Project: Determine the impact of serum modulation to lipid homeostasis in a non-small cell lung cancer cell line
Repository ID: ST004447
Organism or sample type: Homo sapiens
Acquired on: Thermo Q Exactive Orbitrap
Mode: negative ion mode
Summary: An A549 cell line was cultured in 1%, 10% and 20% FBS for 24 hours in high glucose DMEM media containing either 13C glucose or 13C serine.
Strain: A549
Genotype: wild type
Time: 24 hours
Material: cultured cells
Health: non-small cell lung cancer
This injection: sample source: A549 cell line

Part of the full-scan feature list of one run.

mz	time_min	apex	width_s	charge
828.582	17.86	4.2e6	19	-
831.592	17.86	4.1e6	19	1
832.517	17.86	8.7e5	8	1
775.566	17.86	3.6e5	7	1
786.308	17.87	8.0e6	6	1
835.527	17.87	5.2e5	8	1
774.563	17.87	3.2e5	6	-
773.560	17.87	3.0e5	6	-
760.519	17.88	4.3e5	17	1
834.571	17.89	4.9e5	9	1
793.556	17.92	3.1e5	9	-
761.587	17.94	7.2e5	6	1
883.616	17.94	4.7e5	12	1
773.581	17.95	3.1e5	8	-
764.549	17.96	1.5e6	8	1
774.584	17.96	2.9e5	9	-
767.559	17.97	8.1e5	8	1
800.324	17.97	7.8e5	5	1
775.587	17.97	4.0e5	8	1
743.539	17.99	1.8e6	8	-
810.536	17.99	4.9e5	9	1
740.529	18.00	2.0e6	9	1
734.539	18.00	5.2e5	9	-
744.542	18.02	7.3e5	9	1
694.274	18.02	4.6e5	5	1
858.555	18.02	4.2e5	10	1
793.576	18.03	4.6e6	9	1
838.616	18.03	4.4e5	9	-
843.633	18.03	4.0e5	11	1
704.303	18.03	2.8e5	5	1
790.567	18.04	6.3e6	9	1
761.569	18.04	1.3e6	5	-
753.543	18.04	9.2e5	6	1
799.596	18.04	8.9e5	9	1
325.184	18.04	8.7e5	26	1
798.593	18.04	6.3e5	9	-
763.577	18.04	5.7e5	6	1
817.517	18.04	5.4e5	6	1
797.589	18.04	5.2e5	9	-
836.610	18.04	3.9e5	8	-
297.153	18.04	3.0e5	9	-
339.200	18.04	2.9e5	15	-
746.518	18.05	1.4e7	6	1
749.529	18.05	7.5e6	6	1
757.556	18.05	2.0e6	6	1
755.549	18.05	1.5e6	5	1
839.620	18.05	5.7e5	9	1
837.613	18.05	4.5e5	9	-
780.538	18.05	3.8e5	8	1
861.565	18.05	3.4e5	9	-
237.091	18.05	1.7e6	12	1
801.603	18.05	9.9e5	9	1
814.507	18.05	9.6e5	6	1
311.169	18.05	7.4e5	18	1
805.616	18.05	6.1e5	9	1
696.502	18.05	3.3e5	8	1
835.605	18.05	3.2e5	11	-
772.534	18.07	3.2e6	7	1
775.544	18.07	1.8e6	7	-
1173.304	18.07	8.8e5	5	1
819.592	18.08	2.9e6	12	1
795.597	18.08	1.8e6	8	1
854.599	18.08	1.5e6	21	-
857.609	18.08	1.2e6	22	1
752.528	18.08	2.9e5	7	-
818.589	18.09	4.8e5	13	-
816.583	18.13	2.8e6	11	1
810.572	18.13	2.3e6	9	1
886.304	18.13	1.9e6	14	1
813.582	18.13	3.3e5	9	-
836.588	18.14	1.2e6	12	-
840.583	18.15	3.1e5	9	1
736.554	18.16	5.0e5	7	1
764.530	18.18	8.5e6	6	1
767.539	18.18	2.5e6	6	1
837.591	18.18	6.1e5	12	-
702.512	18.18	5.6e5	8	1
734.518	18.18	3.6e5	6	1
777.573	18.18	3.3e5	6	1
705.522	18.18	3.2e5	8	1
793.556	18.18	3.0e5	9	1
832.517	18.19	6.3e5	6	1
790.547	18.19	3.5e5	11	1
775.566	18.19	2.9e5	6	-
731.538	18.20	7.0e5	3	1
707.544	18.21	1.9e6	6	1
728.528	18.21	9.7e5	5	1
760.555	18.22	9.9e5	17	1
769.554	18.23	4.7e5	7	-
672.500	18.24	2.0e6	6	1
591.574	18.25	4.1e5	8	-
675.511	18.25	4.1e5	6	1
755.538	18.26	6.9e5	6	-
832.168	18.26	4.0e5	146	-
780.476	18.26	3.8e5	8	1
801.543	18.26	2.9e5	7	1
858.495	18.26	2.8e5	8	-
790.506	18.27	3.3e6	7	1
737.567	18.27	3.0e6	6	1
752.529	18.27	1.6e6	6	1
793.516	18.27	1.4e6	7	1
722.518	18.28	5.7e7	6	1
725.527	18.28	2.5e7	6	1
733.554	18.28	5.5e6	6	1
731.547	18.28	4.1e6	6	1
729.541	18.28	2.6e6	6	1
886.303	18.28	1.7e6	5	1
778.545	18.29	3.0e5	8	1
426.968	18.30	5.0e5	10	-
859.616	18.30	4.9e5	22	1
751.544	18.31	8.5e6	8	1
816.522	18.31	9.7e5	6	1
786.571	18.31	7.8e5	10	1
815.597	18.31	7.5e5	7	1
788.586	18.31	4.4e5	8	-
748.534	18.32	1.7e7	6	1
766.570	18.32	2.4e6	5	1
883.625	18.32	5.0e5	7	1
819.532	18.32	5.0e5	6	1
812.587	18.33	2.0e6	8	1
838.603	18.33	1.6e6	8	1
880.614	18.33	5.3e5	7	-
761.577	18.33	4.8e5	6	-
757.564	18.33	3.8e5	6	1
841.612	18.35	4.7e5	7	1
878.599	18.36	1.8e6	6	1
762.570	18.37	1.9e6	12	1
788.601	18.38	3.2e6	7	-
797.630	18.38	2.1e6	7	1
784.587	18.38	1.8e6	7	-
801.644	18.38	1.7e6	7	1
765.579	18.38	4.3e5	12	-
846.554	18.38	2.8e5	7	1
778.566	18.38	7.0e6	7	1
781.576	18.38	4.7e6	7	1
789.604	18.38	4.1e6	7	1
793.617	18.38	3.3e6	7	1
787.597	18.38	3.3e6	7	-
786.593	18.38	2.8e6	7	-
785.590	18.38	1.8e6	7	-
805.656	18.38	7.6e5	6	1
1152.236	18.38	2.9e5	132	-
896.182	18.39	3.8e5	142	1
775.603	18.40	2.2e6	6	1
810.674	18.40	4.7e5	6	1
887.620	18.40	4.3e5	11	1
1088.223	18.40	3.1e5	132	-
826.654	18.41	8.9e5	10	-
582.511	18.41	6.1e5	6	1
748.573	18.41	4.9e5	10	1
701.527	18.41	4.6e5	8	1
798.569	18.41	4.1e5	14	1
833.676	18.41	3.9e5	7	1
1049.259	18.41	3.6e5	147	-
827.658	18.42	1.4e6	11	-
881.602	18.42	5.6e5	14	1
754.594	18.42	3.3e5	10	-
807.592	18.43	4.8e7	10	1
815.618	18.43	1.9e7	10	1
813.612	18.43	1.6e7	10	-
814.615	18.43	1.4e7	10	-
819.631	18.43	1.3e7	10	1
823.645	18.43	2.7e6	10	1
875.580	18.43	1.8e6	12	1
744.559	18.43	1.7e6	10	-
698.517	18.43	1.7e6	8	1
727.544	18.43	9.5e5	7	1
755.597	18.43	4.7e5	9	1
880.596	18.43	4.7e5	9	-
737.577	18.43	3.6e5	6	1
1128.256	18.43	3.2e5	132	-
735.571	18.43	3.1e5	4	1
887.573	18.43	3.0e5	7	-
759.611	18.43	2.9e5	11	1
804.583	18.44	7.2e7	10	1
812.608	18.44	1.2e7	10	-
811.605	18.44	1.0e7	10	-
872.570	18.44	2.5e6	11	1
747.569	18.44	1.3e6	10	-
847.629	18.44	1.3e6	9	1
829.665	18.44	1.1e6	10	1
768.155	18.44	4.5e5	307	-
746.566	18.44	3.1e5	9	-
895.179	18.45	1.3e6	988	-
999.225	18.45	1.2e6	137	-
1023.206	18.45	1.0e6	136	-
1063.238	18.45	9.6e5	137	1
1151.233	18.45	7.0e5	136	-
883.606	18.45	6.4e5	11	1
955.198	18.45	4.8e5	191	-
1083.225	18.45	3.9e5	141	-
753.590	18.45	3.8e5	9	-
1023.234	18.45	3.5e5	134	-
796.551	18.45	3.3e5	10	-
752.586	18.45	3.1e5	9	-
959.193	18.46	1.1e6	191	-
797.565	18.46	7.4e5	14	-
828.662	18.46	6.9e5	10	-
615.572	18.47	2.1e6	6	1
1127.252	18.47	9.1e5	135	-
1087.220	18.47	8.1e5	137	-
1019.212	18.47	4.3e5	1005	-
959.220	18.47	3.3e5	142	-
971.229	18.48	4.4e5	142	1
824.583	18.49	4.5e5	17	1
519.406	18.49	3.9e5	8	1
960.196	18.49	3.7e5	138	1
794.554	18.50	1.4e6	12	1
473.400	18.50	5.9e5	9	1
840.631	18.52	1.2e6	12	-
803.588	18.52	3.9e5	11	-
833.607	18.53	2.6e7	11	1
830.597	18.53	2.5e7	10	1
790.546	18.53	2.1e6	6	1
841.635	18.53	1.7e6	11	1
845.648	18.53	1.4e6	12	1
839.628	18.53	1.3e6	12	-
793.556	18.53	1.2e6	6	-
898.587	18.53	1.1e6	10	1
821.572	18.53	5.5e5	13	-
820.569	18.53	5.3e5	12	-
773.586	18.53	4.7e5	12	1
770.576	18.53	4.7e5	11	1
849.662	18.53	4.2e5	10	-
1000.228	18.53	4.0e5	136	-
1113.273	18.53	3.3e5	136	-
760.534	18.53	2.9e5	7	1
901.597	18.54	1.2e6	10	1
736.533	18.54	1.1e6	7	1
739.543	18.54	5.6e5	7	1
823.579	18.55	5.5e5	14	-
804.300	18.56	7.6e6	5	1
821.289	18.56	5.7e5	6	1
690.512	18.56	3.7e5	7	1
794.270	18.57	1.8e6	5	1
426.968	18.57	4.9e5	48	-
883.626	18.57	3.1e5	14	1
918.277	18.58	3.2e5	7	1
866.639	18.58	3.1e5	8	-
857.609	18.59	1.9e6	9	1
854.599	18.60	5.5e6	9	1
725.558	18.60	1.7e6	8	-
723.551	18.60	1.1e6	8	-
777.560	18.60	3.5e5	8	-
863.629	18.60	2.9e5	8	-
922.588	18.60	2.8e5	8	1
716.528	18.61	1.4e7	8	1
719.538	18.61	6.6e6	8	1
727.565	18.61	2.2e6	8	1
726.561	18.61	1.4e6	7	-
731.578	18.61	1.3e6	8	1
724.554	18.61	1.0e6	7	-
774.550	18.61	5.1e5	8	1
867.643	18.61	3.9e5	9	1
865.636	18.61	3.5e5	9	-
735.592	18.61	2.9e5	9	1
759.575	18.61	1.7e6	7	1
784.517	18.61	6.7e5	8	1
751.544	18.62	2.5e6	7	1
787.527	18.62	3.2e5	8	1
748.534	18.63	4.6e6	7	1
880.615	18.63	8.5e5	12	1
752.577	18.63	6.6e5	7	-
742.544	18.64	2.2e7	7	1
745.554	18.64	1.9e7	8	1
724.533	18.64	2.9e6	8	1
753.581	18.64	1.0e6	8	1
727.544	18.64	9.9e5	9	1
813.543	18.64	9.8e5	6	1
750.571	18.64	6.9e5	8	-
810.533	18.65	1.3e6	6	1
751.573	18.65	8.1e5	8	-
757.594	18.65	8.0e5	8	1
686.517	18.66	6.1e5	7	1
792.582	18.66	4.2e5	11	1
767.178	18.67	3.7e5	1004	-
1087.248	18.67	3.0e5	132	-
818.314	18.67	3.0e5	5	1
1191.265	18.69	6.8e5	135	1
872.200	18.69	4.9e5	147	-
936.214	18.69	4.6e5	136	1
704.141	18.69	3.9e5	989	-
1024.209	18.69	3.4e5	136	-
794.569	18.70	3.7e5	10	-
766.545	18.71	7.1e7	7	1
769.554	18.71	1.6e7	7	1
834.533	18.71	3.9e6	7	1
777.581	18.71	2.0e6	6	-
774.571	18.71	1.7e6	7	-
778.584	18.71	1.6e6	7	-
775.574	18.71	1.5e6	7	-
859.623	18.71	8.3e5	30	1
783.601	18.71	7.6e5	6	-
1147.238	18.71	3.3e5	142	-
736.534	18.72	2.1e6	7	1
779.588	18.72	1.9e6	6	1
776.578	18.72	1.7e6	6	-
792.561	18.72	1.3e6	10	-
739.544	18.72	1.3e6	7	1
837.543	18.72	8.3e5	7	1
985.245	18.72	4.6e5	185	-
788.550	18.74	1.3e6	12	1
824.504	18.74	4.0e5	9	1
902.522	18.74	3.2e5	9	1
873.646	18.75	8.1e5	9	1
791.561	18.75	6.8e5	12	-
795.571	18.75	6.2e5	10	1
793.565	18.76	6.5e5	11	-
777.618	18.79	3.6e5	9	1
733.554	18.83	2.9e5	6	1
785.592	18.84	8.5e5	9	1
581.528	18.84	4.0e5	9	1
761.588	18.87	3.0e5	6	1
750.551	18.88	2.2e6	9	1
753.561	18.88	1.4e6	8	1
823.615	18.88	2.9e5	11	-
724.534	18.89	3.4e6	6	1
727.544	18.90	1.3e6	6	1
787.595	18.93	4.7e5	7	-
829.635	18.93	3.3e5	12	1
795.593	18.93	3.2e5	9	-
777.561	18.94	3.1e6	6	1
774.551	18.95	5.0e6	6	1
821.609	18.95	2.5e6	11	1
818.599	18.95	2.5e6	11	1
770.598	18.95	3.4e5	9	1
842.539	18.95	3.3e5	6	1
823.631	18.96	2.9e6	9	1
856.615	18.96	1.5e6	11	-
844.615	18.96	8.5e5	11	1
847.625	18.96	7.8e5	12	1
882.632	18.96	3.2e5	11	1
762.572	18.97	1.5e6	11	1
791.598	18.99	4.4e5	5	1
788.588	19.00	4.8e6	11	1
814.603	19.00	1.5e6	11	1
856.578	19.00	3.2e5	10	1
735.576	19.01	3.1e6	6	1
733.554	19.02	1.1e6	7	1
759.571	19.02	5.2e5	7	1
756.561	19.02	5.1e5	7	1
730.545	19.03	2.1e6	6	1
768.561	19.03	1.8e6	9	1
792.562	19.03	5.2e5	8	1
771.571	19.04	5.9e5	8	1
904.295	19.04	5.5e5	5	1
1018.275	19.04	5.0e5	6	1
894.265	19.04	5.0e5	5	1
921.285	19.04	4.2e5	6	1
703.543	19.06	5.8e6	7	1
768.523	19.06	1.3e6	6	1
711.570	19.06	1.3e6	7	1
709.563	19.06	1.1e6	7	1
838.604	19.06	8.5e5	10	1
715.583	19.06	7.5e5	7	1
707.556	19.06	7.1e5	7	-
708.560	19.06	5.3e5	7	-
700.534	19.07	1.9e7	7	1
771.533	19.07	3.7e5	7	1
729.559	19.08	1.9e6	7	1
764.587	19.08	9.2e5	11	1
767.596	19.08	3.2e5	6	-
726.549	19.09	5.6e6	8	1
794.538	19.09	3.8e5	8	1
777.631	19.10	2.8e5	12	1
775.625	19.11	2.9e5	11	-
801.640	19.12	5.4e5	14	1
805.653	19.12	3.3e5	13	1
790.603	19.13	5.6e6	14	1
780.561	19.13	4.2e5	6	1
750.551	19.14	2.9e7	7	1
753.560	19.14	1.5e7	6	1
793.613	19.14	2.1e6	14	1
761.587	19.14	1.4e6	6	1
765.601	19.14	1.1e6	6	1
759.580	19.14	1.0e6	6	1
818.538	19.15	2.1e6	6	1
821.548	19.16	1.0e6	6	1
799.634	19.16	4.3e5	15	1
776.566	19.17	9.5e5	10	1
858.592	19.17	3.4e5	14	-
808.509	19.17	3.4e5	8	1
816.619	19.18	1.5e6	12	1
779.576	19.18	7.2e5	11	1
794.577	19.25	7.5e5	6	1
797.587	19.26	3.4e5	6	1
643.604	19.27	1.7e6	5	1
840.620	19.27	5.4e5	12	1
633.576	19.27	4.7e5	5	1
768.561	19.28	4.4e6	6	1
838.708	19.28	1.1e6	7	1
771.571	19.28	7.5e5	6	-
836.550	19.28	3.0e5	6	1
829.651	19.29	8.2e5	8	1
757.583	19.29	5.7e5	7	1
823.656	19.31	6.3e5	9	1
858.631	19.32	2.5e6	10	1
809.609	19.32	1.6e6	9	1
806.599	19.32	1.4e6	9	-
817.637	19.32	8.3e5	9	1
